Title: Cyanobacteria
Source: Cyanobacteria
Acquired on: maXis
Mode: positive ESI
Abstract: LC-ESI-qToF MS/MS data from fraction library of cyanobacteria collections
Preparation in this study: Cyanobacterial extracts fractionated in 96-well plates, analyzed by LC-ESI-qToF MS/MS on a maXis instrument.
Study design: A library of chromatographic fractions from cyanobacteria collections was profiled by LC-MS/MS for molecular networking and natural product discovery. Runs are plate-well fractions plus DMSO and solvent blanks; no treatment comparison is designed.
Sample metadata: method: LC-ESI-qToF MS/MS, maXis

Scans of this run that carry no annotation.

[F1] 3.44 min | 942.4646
TALL (>30%): 942.455 | MEDIUM (5-30%): 142.086, 375.232, 430.238, 444.289, 557.368, 558.372, 585.362, 656.393, 743.325, 817.483, 818.481, 898.422, 924.442

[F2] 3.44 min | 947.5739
TALL (>30%): 134.094, 216.106, 329.183, 375.225, 444.284, 472.275, 557.368, 558.373, 585.368, 656.400, 943.464, 944.463, 947.566 | MEDIUM (5-30%): 359.197

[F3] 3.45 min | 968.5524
TALL (>30%): 968.544 | MEDIUM (5-30%): 345.159, 910.465 | SHORT (<5%): 131.090, 194.093, 227.139, 311.188, 618.378, 674.518, 678.410, 757.435, 959.558, 964.538, 965.546

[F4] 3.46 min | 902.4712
TALL (>30%): 215.116, 243.110, 420.195, 902.460 | MEDIUM (5-30%): 158.095, 298.151, 348.189, 421.196, 503.230, 538.283, 650.868, 660.365, 704.349, 782.903

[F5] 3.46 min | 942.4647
TALL (>30%): 942.456 | MEDIUM (5-30%): 142.086, 227.174, 375.228, 444.286, 458.301, 557.367, 558.370, 585.363, 656.398, 743.338, 817.478, 899.438, 924.467

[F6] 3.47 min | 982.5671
TALL (>30%): 982.561 | MEDIUM (5-30%): 91.043, 187.031, 224.134, 239.139, 659.253, 668.452, 707.895, 978.552, 979.558 | SHORT (<5%): 114.126, 189.034, 347.177, 593.270

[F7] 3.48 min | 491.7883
TALL (>30%): 491.786 | MEDIUM (5-30%): 116.082, 130.089, 134.094, 144.102, 225.127, 239.141, 414.116, 414.160, 427.242, 427.745, 432.125, 432.755, 489.262

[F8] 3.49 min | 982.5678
TALL (>30%): 982.559 | MEDIUM (5-30%): 971.509, 978.552, 979.555 | SHORT (<5%): 180.104, 215.118, 225.126, 239.136, 376.173, 523.268, 729.439, 771.804, 791.710, 925.935

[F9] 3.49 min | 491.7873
TALL (>30%): 491.786 | MEDIUM (5-30%): 100.112, 134.096, 170.115, 225.120, 297.138, 301.145, 373.664, 380.179, 407.265, 425.232, 427.734, 427.832, 432.747

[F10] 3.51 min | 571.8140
TALL (>30%): 571.811 | MEDIUM (5-30%): 376.204, 401.245, 406.179, 423.726, 486.767, 504.299, 534.801, 535.304, 540.793, 549.317, 550.297, 556.801, 568.305

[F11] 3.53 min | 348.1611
TALL (>30%): 249.104, 348.156 | MEDIUM (5-30%): 105.069, 108.080, 126.091, 160.073, 213.123, 262.118, 262.143, 279.076, 280.141, 346.136, 346.168, 346.200

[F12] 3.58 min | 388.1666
TALL (>30%): 388.163 | MEDIUM (5-30%): 156.032, 213.158, 216.083, 244.145, 271.152, 272.156, 283.057, 321.122, 328.129, 348.852, 373.211, 386.137, 386.332

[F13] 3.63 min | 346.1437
TALL (>30%): 346.141 | MEDIUM (5-30%): 126.088, 182.115, 218.091, 240.986, 243.104, 249.103, 275.084, 284.153, 291.095, 298.120, 299.128, 310.949, 344.185

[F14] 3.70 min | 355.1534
TALL (>30%): 355.151 | MEDIUM (5-30%): 105.068, 133.105, 141.044, 144.097, 152.050, 160.073, 177.061, 231.101, 252.918, 258.121, 259.118, 279.113, 283.935

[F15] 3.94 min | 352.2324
TALL (>30%): 350.174, 352.231 | MEDIUM (5-30%): 108.085, 142.078, 145.098, 199.113, 199.160, 207.773, 224.919, 264.138, 306.191, 306.237, 324.200, 346.855

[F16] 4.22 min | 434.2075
TALL (>30%): 137.049, 176.067, 240.159, 245.197, 273.884, 303.121, 337.936, 357.214, 368.103, 369.181, 373.153, 393.023, 398.213, 409.202

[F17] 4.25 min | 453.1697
TALL (>30%): 453.168 | MEDIUM (5-30%): 179.074, 223.102, 273.139, 285.945, 313.193, 340.149, 437.279, 450.146 | SHORT (<5%): 139.009, 272.168, 325.801, 327.149, 440.294

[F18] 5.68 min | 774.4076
TALL (>30%): 774.405 | MEDIUM (5-30%): 304.168, 329.165, 356.154, 359.147, 431.885, 593.077, 601.761, 644.724, 662.718, 707.070, 709.496, 719.754, 772.445

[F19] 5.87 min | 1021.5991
TALL (>30%): 1021.590 | MEDIUM (5-30%): 939.143 | SHORT (<5%): 126.091, 144.090, 606.005, 679.173, 722.249, 753.136, 765.729, 925.330, 955.462, 973.965, 977.465, 1007.391

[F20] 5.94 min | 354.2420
TALL (>30%): 354.239 | MEDIUM (5-30%): 116.114, 122.063, 133.064, 136.077, 166.000, 195.137, 203.108, 250.128, 279.193, 280.115, 321.236, 326.886, 352.224

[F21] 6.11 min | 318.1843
TALL (>30%): 318.182 | MEDIUM (5-30%): 151.109, 156.137, 206.135, 235.912, 270.918, 283.174 | SHORT (<5%): 149.059, 159.080, 183.112, 212.928, 220.938, 236.145, 283.218

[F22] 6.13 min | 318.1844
TALL (>30%): 318.184 | MEDIUM (5-30%): 121.099, 131.087, 185.117, 197.126, 205.125, 223.170, 223.884, 228.145, 232.935, 253.158, 281.178, 306.118, 316.217

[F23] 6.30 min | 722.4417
TALL (>30%): 367.225, 427.245 | MEDIUM (5-30%): 227.187, 241.076, 288.927, 307.208, 318.183, 368.228, 417.127, 428.250, 429.254, 430.224 | SHORT (<5%): 122.102, 319.227

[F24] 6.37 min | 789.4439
TALL (>30%): 789.437 | MEDIUM (5-30%): 160.113, 235.151, 264.940, 327.195, 371.160, 388.176, 429.206, 462.984, 513.827, 541.276, 572.369, 749.086, 759.410

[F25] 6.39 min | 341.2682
TALL (>30%): 341.266 | MEDIUM (5-30%): 318.655, 322.180, 327.658, 339.188 | SHORT (<5%): 113.059, 121.099, 195.113, 226.129, 243.135, 252.924, 253.104, 305.881, 333.079

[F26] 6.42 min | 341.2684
TALL (>30%): 341.266 | MEDIUM (5-30%): 282.927, 316.003, 322.182, 328.150, 339.194 | SHORT (<5%): 105.066, 131.051, 140.956, 162.919, 215.130, 295.223, 295.281, 319.145

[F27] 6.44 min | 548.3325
TALL (>30%): 548.331 | MEDIUM (5-30%): 177.091, 230.128, 249.118, 265.115, 321.177, 349.177, 406.846, 421.233, 476.271, 485.315, 485.978, 487.342, 537.856

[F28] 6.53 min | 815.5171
TALL (>30%): 815.510 | MEDIUM (5-30%): 361.901, 385.190, 395.298, 414.258, 530.784, 531.330, 596.736, 683.833, 715.418, 723.726, 735.661, 749.846, 775.225

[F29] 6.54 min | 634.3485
TALL (>30%): 634.344 | MEDIUM (5-30%): 134.102, 158.955, 258.153, 281.138, 283.111, 288.160, 289.161, 313.126, 339.153, 359.161, 369.179, 415.227, 517.873

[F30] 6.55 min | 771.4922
TALL (>30%): 771.487 | MEDIUM (5-30%): 159.972, 256.109, 374.307, 388.206, 390.257, 391.276, 400.280, 403.820, 409.234, 442.070, 519.782, 678.426, 716.164

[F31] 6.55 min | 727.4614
TALL (>30%): 727.459 | MEDIUM (5-30%): 165.088, 212.067, 250.105, 390.267, 391.276, 410.132, 458.268, 596.333, 606.833, 649.452, 661.334, 710.879, 724.339

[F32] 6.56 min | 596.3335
TALL (>30%): 596.329 | MEDIUM (5-30%): 133.098, 189.086, 196.129, 236.126, 276.049, 281.145, 321.240, 363.190, 364.202, 385.147, 427.248, 469.223, 484.238

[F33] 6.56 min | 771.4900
TALL (>30%): 771.487 | MEDIUM (5-30%): 133.094, 159.968, 226.950, 285.127, 434.818, 479.296, 602.615, 626.490, 657.333, 669.781, 670.776, 716.798, 728.800

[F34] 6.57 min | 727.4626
TALL (>30%): 727.461 | MEDIUM (5-30%): 222.909, 252.080, 287.137, 311.174, 332.186, 334.177, 377.228, 390.259, 600.955, 605.883, 619.277, 641.317, 689.535

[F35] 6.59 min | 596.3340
TALL (>30%): 596.329 | MEDIUM (5-30%): 363.189, 364.198, 383.194, 483.245 | SHORT (<5%): 93.073, 196.130, 244.134, 263.135, 264.135, 265.134, 402.154, 503.021, 568.329

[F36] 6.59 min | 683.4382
TALL (>30%): 683.433 | MEDIUM (5-30%): 166.084, 305.175, 339.158, 467.806, 508.782, 575.822, 597.323, 600.789, 607.760, 610.157, 615.661, 663.635, 681.623

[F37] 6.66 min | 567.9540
TALL (>30%): 565.955, 567.950 | MEDIUM (5-30%): 148.052, 201.997, 203.992, 311.013, 325.030, 355.174, 495.994, 497.989, 529.974, 531.972, 532.975, 533.966

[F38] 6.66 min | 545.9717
TALL (>30%): 201.996, 203.992, 415.931, 417.929, 419.922 | MEDIUM (5-30%): 130.041, 205.990, 389.934, 416.935, 418.932, 420.928, 421.919, 543.974, 545.968

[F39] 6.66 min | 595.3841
TALL (>30%): 595.382 | MEDIUM (5-30%): 196.136, 227.121, 257.103, 259.166, 263.138, 276.109, 303.131, 324.200, 363.185, 383.189, 430.269, 501.567, 592.422

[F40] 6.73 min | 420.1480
TALL (>30%): 420.146 | MEDIUM (5-30%): 251.079, 342.169, 371.197, 385.237 | SHORT (<5%): 216.923, 223.152, 259.129, 291.127, 307.115, 384.159, 398.125, 399.779, 418.227

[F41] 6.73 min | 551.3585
TALL (>30%): 551.354 | MEDIUM (5-30%): 124.967, 168.021, 206.993, 274.128, 287.146, 303.141, 421.926, 422.921, 440.343, 452.212, 465.242, 537.163 | SHORT (<5%): 268.150

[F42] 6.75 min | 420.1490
TALL (>30%): 420.147 | SHORT (<5%): 135.078, 145.060, 149.022, 214.926, 220.933, 247.127, 272.276, 291.198, 308.907, 359.014, 391.769, 392.707, 417.180

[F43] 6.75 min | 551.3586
TALL (>30%): 551.356 | MEDIUM (5-30%): 466.247 | SHORT (<5%): 172.088, 199.092, 205.991, 232.098, 256.096, 287.313, 345.071, 422.956, 425.210, 465.245, 480.740, 526.237

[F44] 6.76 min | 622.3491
TALL (>30%): 622.347 | MEDIUM (5-30%): 161.060, 244.145, 290.173, 354.168, 355.162, 356.157, 390.219, 423.087, 450.881, 451.227, 619.444, 620.333, 620.437

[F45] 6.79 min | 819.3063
TALL (>30%): 420.146, 422.145 | MEDIUM (5-30%): 253.152, 357.173, 384.187, 404.237, 420.217, 420.859, 421.147, 421.213, 423.146, 424.140, 425.151, 816.549

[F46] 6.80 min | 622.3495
TALL (>30%): 622.347 | MEDIUM (5-30%): 134.101, 355.162, 619.433, 620.441 | SHORT (<5%): 157.021, 251.057, 275.114, 290.176, 353.436, 441.199, 515.792, 579.194, 580.061

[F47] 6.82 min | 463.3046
TALL (>30%): 463.303 | MEDIUM (5-30%): 460.396, 461.406 | SHORT (<5%): 132.072, 141.055, 149.134, 156.072, 170.094, 243.120, 262.148, 311.905, 376.714, 397.046, 420.186

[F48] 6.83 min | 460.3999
TALL (>30%): 91.050, 128.070, 140.079, 197.148, 215.095, 284.069, 340.678, 360.214, 378.195, 402.266, 402.298, 418.233, 430.042, 460.399

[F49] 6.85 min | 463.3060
TALL (>30%): 463.302 | MEDIUM (5-30%): 460.399, 461.411 | SHORT (<5%): 126.091, 171.063, 181.104, 186.044, 306.188, 318.680, 329.692, 370.026, 385.656, 441.827, 460.250

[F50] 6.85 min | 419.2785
TALL (>30%): 419.276 | MEDIUM (5-30%): 135.053, 149.022, 239.155, 270.152, 273.130, 295.049, 334.177, 338.217, 339.184, 348.942, 358.716, 385.271, 417.737

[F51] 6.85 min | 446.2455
TALL (>30%): 446.243 | MEDIUM (5-30%): 91.050, 183.035, 208.103, 247.130, 270.106, 302.909, 304.227, 401.835, 419.164, 431.248, 443.326, 444.207, 444.335

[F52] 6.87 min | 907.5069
TALL (>30%): 465.247, 907.500 | MEDIUM (5-30%): 170.021, 311.150, 366.170, 383.154, 466.254, 467.248, 627.716, 648.768, 719.983, 773.349, 793.414, 881.768

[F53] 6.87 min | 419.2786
TALL (>30%): 419.280 | MEDIUM (5-30%): 206.130, 216.920, 247.137, 282.903, 292.174, 293.135, 318.190, 357.809, 377.174, 391.190, 399.294, 401.716, 417.745

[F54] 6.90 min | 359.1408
TALL (>30%): 359.137 | MEDIUM (5-30%): 323.164 | SHORT (<5%): 131.081, 193.084, 217.079, 229.086, 267.137, 279.191, 290.927, 296.298, 332.121, 356.282, 357.141, 357.201

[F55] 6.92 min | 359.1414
TALL (>30%): 359.139 | SHORT (<5%): 217.087, 245.855, 267.140, 279.188, 280.196, 323.163, 324.163, 325.162, 356.687, 357.203

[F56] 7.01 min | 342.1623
TALL (>30%): 342.160 | SHORT (<5%): 306.182, 307.186

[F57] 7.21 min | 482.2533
TALL (>30%): 482.250 | MEDIUM (5-30%): 194.042, 230.919, 241.200, 264.933, 283.195, 302.881, 321.120, 336.236, 342.150, 361.682, 456.885, 460.030, 480.315

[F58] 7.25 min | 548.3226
TALL (>30%): 548.318 | MEDIUM (5-30%): 176.069, 194.078, 252.118, 284.204, 308.145, 309.145, 324.138, 344.217, 345.224, 458.288, 476.293, 477.300, 546.400

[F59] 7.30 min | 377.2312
TALL (>30%): 377.229 | MEDIUM (5-30%): 223.131, 249.098, 375.219, 375.245 | SHORT (<5%): 105.074, 125.065, 177.108, 289.113, 306.958, 315.169, 316.158, 331.378, 339.190

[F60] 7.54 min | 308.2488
TALL (>30%): 308.248 | MEDIUM (5-30%): 105.066, 149.013, 172.128, 173.118, 175.115, 176.120, 212.024, 220.148, 263.093, 271.198, 280.205, 290.286, 291.189

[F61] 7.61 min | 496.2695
TALL (>30%): 496.267 | MEDIUM (5-30%): 186.036, 209.122, 226.950, 247.105, 254.141, 288.924, 303.143, 344.162, 383.283, 401.692, 434.064, 468.237, 494.568

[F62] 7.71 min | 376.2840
TALL (>30%): 376.282 | MEDIUM (5-30%): 147.112, 179.058, 195.125, 226.965, 268.095, 284.946, 289.132, 305.871, 331.179, 332.220, 359.781, 360.220, 374.237

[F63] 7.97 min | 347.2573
TALL (>30%): 347.255 | MEDIUM (5-30%): 304.170 | SHORT (<5%): 112.025, 203.140, 234.082, 235.130, 276.177, 278.891, 285.174, 303.180, 305.182, 308.173, 345.134, 345.233

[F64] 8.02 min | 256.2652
TALL (>30%): 256.264 | MEDIUM (5-30%): 138.140, 169.918, 176.971, 184.054, 187.015, 191.176, 195.139, 208.988, 215.022, 215.042, 216.144, 237.186, 241.141

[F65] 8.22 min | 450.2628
TALL (>30%): 450.261 | MEDIUM (5-30%): 135.050, 169.168, 173.105, 201.094, 235.136, 242.922, 275.104, 323.223, 373.907, 388.251, 416.253, 434.254, 448.205

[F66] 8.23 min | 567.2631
TALL (>30%): 523.269, 567.257 | MEDIUM (5-30%): 138.097, 226.949, 362.925, 421.203, 450.251, 451.248, 465.220, 475.196, 477.235, 482.771, 549.242, 550.251

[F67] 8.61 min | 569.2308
TALL (>30%): 569.230 | MEDIUM (5-30%): 158.964, 197.025, 220.934, 226.951, 269.064, 301.069, 304.783, 304.901, 410.254, 410.770, 430.915, 504.804, 540.495

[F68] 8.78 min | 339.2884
TALL (>30%): 339.288 | MEDIUM (5-30%): 169.099, 226.019, 242.924, 261.134, 275.127, 278.827, 297.715, 309.673, 336.696

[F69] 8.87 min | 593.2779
TALL (>30%): 593.276 | MEDIUM (5-30%): 140.961, 226.953, 339.295, 341.304, 460.209, 461.231, 462.243, 473.239, 492.253, 504.192, 533.254, 534.264, 591.371

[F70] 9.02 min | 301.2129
TALL (>30%): 301.213 | MEDIUM (5-30%): 123.061, 152.156, 159.135, 223.206, 231.056, 240.240, 257.244, 258.248, 259.248, 274.009, 298.254, 299.162, 299.276

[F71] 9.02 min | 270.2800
TALL (>30%): 270.278 | MEDIUM (5-30%): 85.882, 128.952, 143.143, 153.127, 174.901, 201.999, 234.194, 235.106, 236.996, 237.183, 254.271 | SHORT (<5%): 158.959

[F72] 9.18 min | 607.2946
TALL (>30%): 607.291 | MEDIUM (5-30%): 460.227, 533.255, 535.269 | SHORT (<5%): 461.233, 478.228, 496.672, 506.233, 519.231, 534.259, 536.268, 550.256, 551.262, 552.261

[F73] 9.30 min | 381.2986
TALL (>30%): 381.297 | MEDIUM (5-30%): 109.103, 124.112, 145.938, 158.963, 252.870, 273.177, 282.191, 301.199, 305.266, 334.094, 359.774, 366.345, 369.298

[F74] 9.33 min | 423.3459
TALL (>30%): 423.342 | MEDIUM (5-30%): 149.129, 190.117, 220.929, 226.956, 253.875, 268.754, 288.923, 308.907, 313.203, 375.699, 403.869, 404.317, 421.222

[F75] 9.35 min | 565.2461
TALL (>30%): 565.241 | MEDIUM (5-30%): 158.965, 218.071, 226.952, 326.088, 362.925, 421.239, 430.911, 431.913, 477.198, 499.166, 503.247, 504.248, 563.349

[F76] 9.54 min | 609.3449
TALL (>30%): 609.343 | MEDIUM (5-30%): 226.953, 315.179, 421.243, 459.330, 505.323, 523.300, 535.278, 543.187, 581.318, 582.154, 583.320, 583.889, 607.359

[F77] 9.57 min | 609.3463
TALL (>30%): 609.343 | MEDIUM (5-30%): 226.955, 421.244, 436.252, 469.146, 476.260, 493.254, 505.368, 522.302, 535.313, 553.270, 581.307, 582.309, 599.347

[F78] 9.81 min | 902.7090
TALL (>30%): 902.700 | MEDIUM (5-30%): 158.965, 226.951, 288.922, 294.936, 304.009, 362.925, 482.112, 546.267, 715.037, 760.672, 803.245, 816.078, 831.238

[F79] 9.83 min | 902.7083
TALL (>30%): 902.707 | MEDIUM (5-30%): 220.937, 221.227, 226.952, 264.125, 356.908, 430.930, 549.207, 631.073, 634.880, 711.981, 833.772, 845.323, 852.880

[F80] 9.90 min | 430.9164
TALL (>30%): 226.952 | MEDIUM (5-30%): 194.122, 227.953, 228.956, 282.903, 293.172, 294.939, 320.871, 365.007, 411.379, 428.732, 429.238, 429.304, 429.337

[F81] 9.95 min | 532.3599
TALL (>30%): 532.356 | MEDIUM (5-30%): 93.075, 226.951, 244.933, 330.900, 362.935, 378.819, 379.905, 395.220, 397.812, 529.882, 530.373, 530.405, 530.526

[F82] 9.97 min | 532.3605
TALL (>30%): 530.529, 532.359 | MEDIUM (5-30%): 133.087, 158.973, 218.121, 226.952, 249.166, 395.755, 465.219, 489.821, 521.873, 529.383, 529.425, 530.370

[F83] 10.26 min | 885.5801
TALL (>30%): 413.264, 495.298, 496.298 | MEDIUM (5-30%): 158.960, 226.951, 414.272, 415.274, 494.562, 495.564, 498.898 | SHORT (<5%): 174.954, 496.580, 662.820, 815.225

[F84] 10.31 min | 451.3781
TALL (>30%): 451.373 | MEDIUM (5-30%): 183.199, 200.956, 228.269, 268.291, 305.137, 317.906, 325.230, 409.327, 413.258, 414.277

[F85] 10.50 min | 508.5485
TALL (>30%): 508.543 | MEDIUM (5-30%): 226.951, 257.269, 281.309, 306.894, 307.251, 414.793 | SHORT (<5%): 256.263, 285.299, 320.869, 439.838, 440.151, 441.296, 442.867

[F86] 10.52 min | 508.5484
TALL (>30%): 508.544 | MEDIUM (5-30%): 158.972, 174.943, 256.260, 270.315, 284.291, 320.854, 354.807, 442.895, 505.336, 505.815, 506.308 | SHORT (<5%): 321.165, 424.792

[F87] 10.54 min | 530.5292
TALL (>30%): 530.525 | MEDIUM (5-30%): 158.963, 226.953, 362.930 | SHORT (<5%): 227.964, 230.926, 259.917, 274.254, 292.127, 475.210, 482.313, 527.361, 528.326, 528.544

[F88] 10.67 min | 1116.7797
TALL (>30%): 569.379 | MEDIUM (5-30%): 226.952, 320.864, 327.121, 524.809, 570.388, 571.385, 610.406, 719.722, 719.856, 770.673, 967.697, 1038.187, 1048.160

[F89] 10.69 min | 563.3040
TALL (>30%): 563.302 | MEDIUM (5-30%): 158.964, 226.951, 294.938, 362.925, 430.913, 434.248, 435.250, 436.257, 447.217, 535.273, 536.310, 560.382, 561.394

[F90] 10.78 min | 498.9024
TALL (>30%): 226.952 | MEDIUM (5-30%): 149.828, 158.963, 294.941, 299.204, 320.863, 362.925, 363.918, 364.918, 428.748, 430.913, 495.571, 496.578, 496.805

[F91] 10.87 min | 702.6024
TALL (>30%): 226.951, 430.908, 702.596 | MEDIUM (5-30%): 158.964, 336.849, 362.924, 391.292, 432.915, 489.361, 498.898, 499.918, 566.881, 569.386, 700.591
